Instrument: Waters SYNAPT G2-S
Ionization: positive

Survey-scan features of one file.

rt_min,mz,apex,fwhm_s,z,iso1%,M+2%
3.70,688.205,1.8e2,9,-,-,-
3.72,326.377,3.0e2,5,-,-,-
3.72,359.241,1.9e2,19,-,-,-
3.72,336.192,1.7e2,7,-,-,-
3.74,516.543,2.6e2,18,-,-,-
3.74,310.201,2.5e2,10,-,-,-
3.74,536.168,1.8e2,13,-,-,-
3.74,570.457,1.6e2,16,-,-,-
3.74,157.135,1.6e2,5,-,-,-
3.74,213.241,1.4e2,11,-,-,-
3.75,761.228,3.4e2,13,-,-,-
3.75,551.629,2.7e2,35,-,-,-
3.77,120.983,3.4e2,4,-,-,-
3.82,354.288,2.6e2,14,-,-,-
3.82,368.422,1.4e2,19,-,-,-
3.83,799.249,2.9e2,6,-,-,-
3.83,658.508,1.4e2,13,-,-,-
3.85,833.251,2.7e2,9,-,-,-
3.85,536.159,1.5e2,8,-,-,-
3.85,230.248,1.4e2,16,-,-,-
3.88,348.331,2.8e2,9,-,-,-
3.88,835.237,2.6e2,14,-,-,-
3.88,126.055,1.8e2,25,-,-,-
3.90,710.210,4.9e2,9,-,-,-
3.90,359.237,1.8e2,7,-,-,-
3.90,261.130,1.7e2,4,-,-,-
3.92,199.180,2.1e2,18,-,-,-
3.94,247.168,3.4e2,5,-,-,-
3.94,338.969,3.1e2,5,-,-,-
3.94,165.049,2.2e2,8,-,-,-
3.94,278.951,2.0e2,11,-,-,-
3.95,832.229,3.8e2,9,-,-,-
3.95,799.244,2.8e2,6,-,-,-
3.95,404.994,2.2e2,10,-,-,-
3.95,242.991,2.1e2,10,-,-,-
3.95,231.121,1.7e2,9,-,-,-
3.95,224.024,1.5e2,19,-,-,-
3.95,200.990,1.4e2,7,-,-,-
3.97,752.240,3.1e2,16,-,-,-
3.99,375.214,2.2e2,12,-,-,-
3.99,694.182,2.0e2,27,-,-,-
3.99,207.124,1.5e2,9,-,-,-
3.99,257.968,1.5e2,9,-,-,-
4.00,165.113,3.8e2,21,-,-,-
4.00,286.040,2.1e2,8,-,-,-
4.00,230.249,2.0e2,15,-,-,-
4.00,413.265,1.6e2,17,-,-,-
4.02,687.194,2.9e2,12,-,-,-
4.02,420.971,2.7e2,7,-,-,-
4.02,800.251,2.5e2,20,-,-,-
4.02,405.991,1.8e2,44,-,-,-
4.04,144.032,4.4e2,18,-,-,-
4.04,398.977,2.5e2,9,-,-,-
4.04,158.997,1.8e2,22,-,-,-
4.07,751.241,3.8e2,11,-,-,-
4.07,359.242,3.5e2,14,-,-,-
4.07,145.028,2.9e2,6,-,-,-
4.07,266.032,2.9e2,9,-,-,-
4.07,724.336,1.6e2,13,-,-,-
4.07,753.237,1.4e2,23,-,-,-
4.08,835.243,2.6e2,6,-,-,-
4.08,230.137,2.4e2,10,-,-,-
4.08,480.975,2.2e2,14,-,-,-
4.08,198.973,2.1e2,18,-,-,-
4.08,129.138,2.0e2,17,-,-,-
4.08,287.038,1.8e2,14,-,-,-
4.08,399.250,1.7e2,22,-,-,-
4.08,368.425,1.5e2,7,-,-,-
4.08,658.505,1.5e2,8,-,-,-
4.10,125.107,1.6e2,34,-,-,-
4.10,226.023,1.5e2,12,-,-,-
4.12,346.309,2.1e2,29,-,-,-
4.12,687.203,2.0e2,25,-,-,-
4.12,271.166,1.8e2,45,-,-,-
4.12,248.006,1.7e2,12,-,-,-
4.14,758.225,4.8e2,6,-,-,-
4.14,550.629,2.6e2,5,1,47,-
4.14,389.012,1.7e2,6,-,-,-
4.15,143.037,2.7e2,11,-,-,-
4.17,158.012,3.7e2,8,-,-,-
4.17,306.309,3.2e2,8,-,-,-
4.17,465.000,1.6e2,17,-,-,-
4.19,354.287,2.8e2,6,-,-,-
4.19,335.342,1.7e2,15,-,-,-
4.20,693.183,2.9e2,6,-,-,-
4.20,310.200,1.4e2,11,-,-,-
4.22,198.976,4.4e2,7,-,-,-
4.22,286.043,3.2e2,12,-,-,-
4.22,323.996,1.9e2,5,-,-,-
4.22,391.014,1.8e2,9,-,-,-
4.22,244.980,1.6e2,11,-,-,-
4.22,389.017,1.6e2,5,-,-,-
4.24,324.986,3.0e2,4,-,-,-
4.26,273.166,1.9e2,23,-,-,-
4.26,207.124,1.8e2,6,-,-,-
4.26,228.008,1.5e2,12,-,-,-
4.26,160.045,1.5e2,5,-,-,-
4.29,280.948,4.4e2,4,-,-,-
4.29,294.926,2.2e2,12,-,-,-
4.31,160.901,4.6e2,6,-,-,-
4.31,129.138,4.5e2,6,-,-,-
4.31,487.503,4.0e2,8,-,-,-
4.31,376.932,3.9e2,5,-,-,-
4.31,436.939,3.6e2,8,-,-,-
4.31,429.238,3.5e2,7,-,-,-
4.31,146.165,2.1e2,25,-,-,-
4.31,799.249,2.1e2,13,-,-,-
4.31,401.118,1.8e2,7,-,-,-
4.31,127.025,1.4e2,17,-,-,-
4.31,139.915,1.4e2,5,-,-,-
4.34,404.989,4.6e2,28,-,-,-
4.34,502.967,1.5e2,9,-,-,-
4.34,184.045,1.4e2,11,-,-,-
4.35,388.393,3.4e2,12,-,-,-
4.35,214.953,2.0e2,26,-,-,-
4.37,247.165,3.0e2,16,-,-,-
4.37,226.179,2.0e2,22,-,-,-
4.37,241.274,1.8e2,9,-,-,-
4.37,384.001,1.5e2,11,-,-,-
4.39,257.967,3.0e2,7,-,-,-
4.39,348.325,2.8e2,15,-,-,-
4.39,299.108,2.1e2,11,-,-,-
4.39,188.176,1.8e2,38,-,-,-
4.39,199.182,1.5e2,9,-,-,-
4.40,834.234,3.7e2,17,-,-,-
4.40,301.019,2.5e2,7,-,-,-
4.40,268.032,2.1e2,25,-,-,-
4.42,760.208,3.4e2,14,-,-,-
4.42,126.054,2.3e2,19,-,-,-
4.42,799.237,2.0e2,7,-,-,-
4.42,200.974,1.6e2,6,-,-,-
4.44,800.244,2.4e2,10,1,64,-
4.44,406.986,2.1e2,8,-,-,-
4.44,368.022,2.0e2,7,-,-,-
4.44,156.965,1.8e2,32,-,-,-
4.44,114.948,1.5e2,16,-,-,-
4.44,342.981,1.4e2,12,-,-,-
4.46,308.013,3.7e2,22,-,-,-
4.46,184.996,3.0e2,30,-,-,-
4.46,267.035,2.8e2,32,-,-,-
4.46,324.988,2.4e2,21,-,-,-
4.46,759.232,2.3e2,5,-,-,-
4.46,335.341,1.9e2,8,-,-,-
4.46,762.220,1.8e2,17,-,-,-
4.47,752.238,4.7e2,6,-,-,-
4.47,383.997,2.4e2,14,-,-,-
4.47,226.022,1.5e2,22,-,-,-
4.49,464.994,4.0e2,11,-,-,-
4.49,759.212,3.0e2,7,-,-,-
4.49,258.997,2.7e2,22,-,-,-
4.49,224.025,1.6e2,10,-,-,-
4.51,180.977,4.4e2,10,-,-,-
4.51,145.027,3.4e2,10,-,-,-
4.51,344.982,3.4e2,21,-,-,-
4.51,173.078,2.0e2,9,-,-,-
4.51,257.969,1.9e2,8,-,-,-
4.51,157.132,1.7e2,10,-,-,-
4.51,308.018,1.7e2,6,-,-,-
4.52,404.992,4.7e2,19,-,-,-
4.52,398.974,3.8e2,26,-,-,-
4.52,155.974,2.9e2,24,-,-,-
4.52,465.000,2.8e2,18,-,-,-
4.52,230.247,2.6e2,9,-,-,-
4.52,340.985,2.1e2,18,-,-,-
4.52,413.263,1.5e2,21,-,-,-
4.54,362.977,2.1e2,7,-,-,-
4.54,136.931,2.0e2,12,-,-,-
4.54,294.173,1.5e2,27,-,-,-
4.56,284.046,4.4e2,6,-,-,-
4.56,389.012,3.8e2,13,-,-,-
4.56,103.005,2.6e2,25,-,-,-
4.56,280.978,2.4e2,31,-,-,-
4.56,245.016,2.3e2,6,-,-,-
4.56,801.244,2.1e2,12,-,-,-
4.56,214.955,1.9e2,9,-,-,-
4.58,228.008,2.7e2,34,-,-,-
4.58,686.193,2.4e2,5,-,-,-
4.58,360.953,1.9e2,13,-,-,-
4.58,100.024,1.4e2,56,-,-,-
4.58,392.244,1.4e2,24,-,-,-
4.60,102.968,3.2e2,11,-,-,-
4.60,180.977,3.0e2,15,-,-,-
4.60,369.018,2.2e2,30,-,-,-
4.60,390.017,2.0e2,11,-,-,-
4.60,423.196,1.4e2,19,-,-,-
4.62,159.007,3.9e2,20,-,-,-
4.62,149.023,3.5e2,7,-,-,-
4.62,359.239,2.7e2,20,-,-,-
4.62,329.003,2.6e2,21,-,-,-
4.62,199.179,2.3e2,7,-,-,-
4.62,145.017,2.0e2,18,-,-,-
4.62,224.023,1.5e2,12,-,-,-
4.62,715.157,1.5e2,18,-,-,-
4.62,310.009,1.5e2,19,-,-,-
4.62,236.149,1.4e2,9,-,-,-
4.62,187.045,1.4e2,31,-,-,-
4.64,710.209,3.3e2,8,-,-,-
4.64,247.166,3.0e2,8,-,-,-
4.64,449.022,2.0e2,7,-,-,-
4.64,384.996,1.9e2,32,-,-,-
4.64,269.037,1.5e2,11,-,-,-
4.66,217.106,2.8e2,9,-,-,-
4.66,287.039,2.6e2,6,-,-,-
4.66,327.004,2.0e2,32,-,-,-
4.66,384.003,1.8e2,5,-,-,-
4.66,225.024,1.7e2,22,-,-,-
4.67,610.179,2.8e2,12,-,-,-
4.67,480.976,2.6e2,22,-,-,-
4.67,285.051,2.0e2,12,-,-,-
4.67,101.019,1.7e2,41,-,-,-
4.67,175.131,1.6e2,35,-,-,-
4.67,761.221,1.5e2,14,-,-,-
4.67,226.038,1.4e2,10,-,-,-
4.69,286.042,3.9e2,25,-,-,-
4.69,306.302,3.4e2,8,-,-,-
4.69,244.019,2.2e2,12,-,-,-
4.69,375.214,2.2e2,29,-,-,-
4.69,140.988,2.0e2,7,-,-,-
4.69,268.033,1.8e2,34,-,-,-
4.69,209.172,1.6e2,6,-,-,-
4.71,146.165,1.9e2,15,-,-,-
4.71,335.339,1.7e2,9,-,-,-
4.71,420.960,1.4e2,6,-,-,-
4.72,143.038,3.8e2,9,-,-,-
4.72,224.026,3.7e2,14,-,-,-
4.72,165.050,3.3e2,29,-,-,-
4.72,145.027,3.1e2,15,-,-,-
4.72,126.055,2.9e2,12,-,-,-
4.72,149.024,2.6e2,8,-,-,-
4.72,327.011,2.6e2,5,-,-,-
4.72,138.055,2.2e2,5,-,-,-
4.72,685.189,2.0e2,20,-,-,-
4.72,388.393,2.0e2,45,-,-,-
4.72,611.175,1.7e2,8,-,-,-
4.72,271.167,1.6e2,8,-,-,-
4.72,466.995,1.4e2,11,-,-,-
4.74,301.021,2.6e2,7,-,-,-
4.74,226.108,2.1e2,6,-,-,-
4.74,244.980,1.9e2,22,-,-,-
4.74,383.996,1.7e2,8,-,-,-
4.74,399.250,1.6e2,34,-,-,-
4.76,245.020,2.1e2,9,-,-,-
4.76,269.032,1.4e2,9,-,-,-
4.78,367.020,4.3e2,24,-,-,-
4.78,262.977,2.8e2,7,-,-,-
4.78,761.213,2.7e2,25,-,-,-
4.78,308.009,2.2e2,9,-,-,-
4.78,226.181,2.0e2,6,-,-,-
4.78,340.988,1.8e2,10,-,-,-
4.78,230.247,1.8e2,13,-,-,-
4.78,125.071,1.7e2,6,-,-,-
4.78,136.931,1.7e2,18,-,-,-
4.79,209.152,2.2e2,22,-,-,-
4.79,170.131,1.7e2,14,-,-,-
4.81,161.979,2.3e2,12,-,-,-
4.81,267.038,2.3e2,15,-,-,-
4.81,158.012,2.2e2,16,-,-,-
4.81,687.199,2.1e2,23,-,-,-
4.81,346.309,2.0e2,7,-,-,-
4.81,183.999,1.9e2,7,-,-,-
4.81,801.245,1.6e2,9,-,-,-
4.81,271.201,1.6e2,12,-,-,-
4.81,172.943,1.6e2,12,-,-,-
4.81,693.182,1.6e2,7,-,-,-
4.81,275.104,1.5e2,37,-,-,-
4.83,285.013,1.9e2,15,-,-,-
4.83,144.020,1.8e2,26,-,-,-
4.83,116.985,1.6e2,40,-,-,-
4.84,171.149,4.4e2,30,-,-,-
4.84,200.973,1.5e2,8,-,-,-
4.84,184.044,1.4e2,14,-,-,-
4.87,158.997,4.1e2,6,-,-,-
4.87,362.371,3.5e2,7,-,-,-
4.87,465.001,1.7e2,16,-,-,-
4.89,129.138,3.4e2,8,-,-,-
4.89,309.012,3.3e2,8,-,-,-
4.89,684.209,3.0e2,9,-,-,-
4.89,486.992,2.3e2,7,-,-,-
4.89,393.295,1.6e2,12,-,-,-
4.89,187.124,1.6e2,13,-,-,-
4.89,355.067,1.4e2,12,-,-,-
4.91,359.238,4.7e2,7,-,-,-
4.91,308.014,4.2e2,10,-,-,-
4.91,362.979,3.1e2,5,-,-,-
4.91,759.210,3.0e2,10,-,-,-
4.91,149.020,2.8e2,10,-,-,-
4.91,360.953,2.7e2,7,-,-,-
4.91,249.000,2.4e2,4,-,-,-
4.91,832.224,2.2e2,18,-,-,-
4.91,391.011,2.0e2,12,-,-,-
4.92,217.104,4.7e2,28,-,-,-
4.92,413.265,3.5e2,6,-,-,-
4.92,330.008,2.4e2,4,-,-,-
4.92,466.996,1.4e2,7,-,-,-
4.94,194.115,2.5e2,10,-,-,-
4.94,335.342,2.1e2,10,-,-,-
4.94,405.992,1.5e2,11,-,-,-
4.96,102.009,3.0e2,8,-,-,-
4.96,799.247,2.0e2,10,-,-,-
4.96,166.108,1.6e2,12,-,-,-
4.98,112.112,2.9e2,20,-,-,-
4.98,833.224,2.5e2,10,-,-,-
4.98,715.164,1.7e2,7,-,-,-
4.99,404.993,3.0e2,6,-,-,-
4.99,326.380,2.3e2,20,-,-,-
4.99,423.198,2.2e2,9,-,-,-
4.99,285.010,1.5e2,9,-,-,-
5.01,610.179,3.0e2,14,-,-,-
5.01,143.038,2.6e2,7,-,-,-
5.01,224.025,2.0e2,6,-,-,-
5.03,145.028,2.2e2,15,-,-,-
5.03,376.355,2.1e2,5,-,-,-
5.03,550.622,2.1e2,10,-,-,-
5.03,324.990,1.7e2,17,-,-,-
5.03,187.045,1.6e2,19,-,-,-
5.03,266.997,1.4e2,23,-,-,-
5.04,226.021,2.4e2,6,-,-,-
5.06,247.166,3.1e2,48,-,-,-
5.06,231.123,1.9e2,23,-,-,-
5.10,751.241,4.5e2,12,-,-,-
5.10,326.376,3.0e2,4,-,-,-
5.11,149.024,2.2e2,12,-,-,-
5.14,241.270,2.6e2,24,-,-,-
5.14,165.050,2.4e2,22,-,-,-
5.14,344.986,1.5e2,8,-,-,-
5.14,375.211,1.5e2,8,-,-,-
5.16,515.539,3.8e2,11,-,-,-
5.16,242.988,3.4e2,6,-,-,-
5.16,157.169,2.7e2,11,-,-,-
5.16,170.082,2.5e2,18,-,-,-
5.16,762.215,2.5e2,29,-,-,-
5.18,169.133,4.7e2,7,-,-,-
5.18,299.108,2.4e2,25,-,-,-
5.18,181.170,2.0e2,19,-,-,-
5.19,487.499,3.1e2,12,-,-,-
5.19,550.628,2.4e2,9,-,-,-
5.19,189.113,1.8e2,30,-,-,-
5.21,752.224,3.2e2,7,-,-,-
5.21,146.165,2.4e2,35,-,-,-
5.21,148.086,2.2e2,23,-,-,-
5.23,156.149,1.7e2,12,-,-,-
5.24,156.064,3.6e2,6,-,-,-
5.24,209.152,1.4e2,12,-,-,-
5.26,165.114,3.7e2,5,-,-,-
5.26,213.113,2.8e2,9,-,-,-
5.26,170.079,2.0e2,15,-,-,-
5.28,226.181,2.2e2,7,-,-,-
5.28,285.041,1.8e2,10,-,-,-
5.30,834.237,4.2e2,16,-,-,-
5.30,271.201,1.9e2,19,-,-,-
5.30,800.251,1.4e2,13,-,-,-
5.31,173.079,1.5e2,27,-,-,-
5.33,230.140,3.8e2,39,-,-,-
5.33,129.102,2.7e2,11,-,-,-
5.33,271.166,1.8e2,24,-,-,-
5.33,161.979,1.4e2,25,-,-,-
5.35,307.011,3.1e2,12,-,-,-
5.35,184.996,2.0e2,32,-,-,-
5.35,224.026,1.6e2,11,-,-,-
5.36,359.123,1.6e2,35,-,-,-
5.38,284.046,1.9e2,14,-,-,-
5.38,187.125,1.8e2,45,-,-,-
5.38,195.119,1.7e2,17,-,-,-
5.38,753.236,1.5e2,10,-,-,-
5.38,731.133,1.5e2,11,-,-,-
5.38,363.310,1.4e2,9,-,-,-
5.41,348.326,3.2e2,21,-,-,-
5.43,375.097,3.0e2,19,-,-,-
5.43,399.251,1.5e2,11,-,-,-
5.44,199.180,2.0e2,39,-,-,-
5.44,144.927,1.6e2,16,-,-,-
5.46,149.022,3.6e2,20,-,-,-
5.48,262.978,2.4e2,5,-,-,-
5.48,103.075,1.9e2,8,-,-,-
5.48,175.131,1.9e2,14,-,-,-
5.50,226.006,1.9e2,7,-,-,-
5.50,180.973,1.9e2,12,-,-,-
5.51,280.094,2.2e2,15,-,-,-
5.51,273.165,1.9e2,17,-,-,-
5.51,526.428,1.5e2,10,-,-,-
5.55,294.173,1.5e2,15,-,-,-
5.55,103.006,1.5e2,29,-,-,-
5.56,711.204,2.7e2,7,-,-,-
5.56,550.628,2.4e2,10,1,36,-
5.56,144.103,1.6e2,10,-,-,-
5.56,180.975,1.6e2,22,-,-,-
5.56,161.980,1.5e2,7,-,-,-
5.56,375.101,1.4e2,11,-,-,-
5.58,762.219,2.0e2,13,-,-,-
5.58,836.232,1.9e2,6,-,-,-
5.58,638.304,1.6e2,20,-,-,-
5.60,173.079,2.0e2,48,-,-,-
5.60,332.306,1.9e2,9,-,-,-
5.60,275.105,1.7e2,18,-,-,-
5.62,836.243,1.9e2,8,-,-,-
5.62,799.247,1.8e2,15,-,-,-
5.63,181.170,2.2e2,16,-,-,-
5.65,149.025,1.9e2,7,-,-,-
5.68,761.218,3.1e2,13,-,-,-
5.68,335.341,1.7e2,45,-,-,-
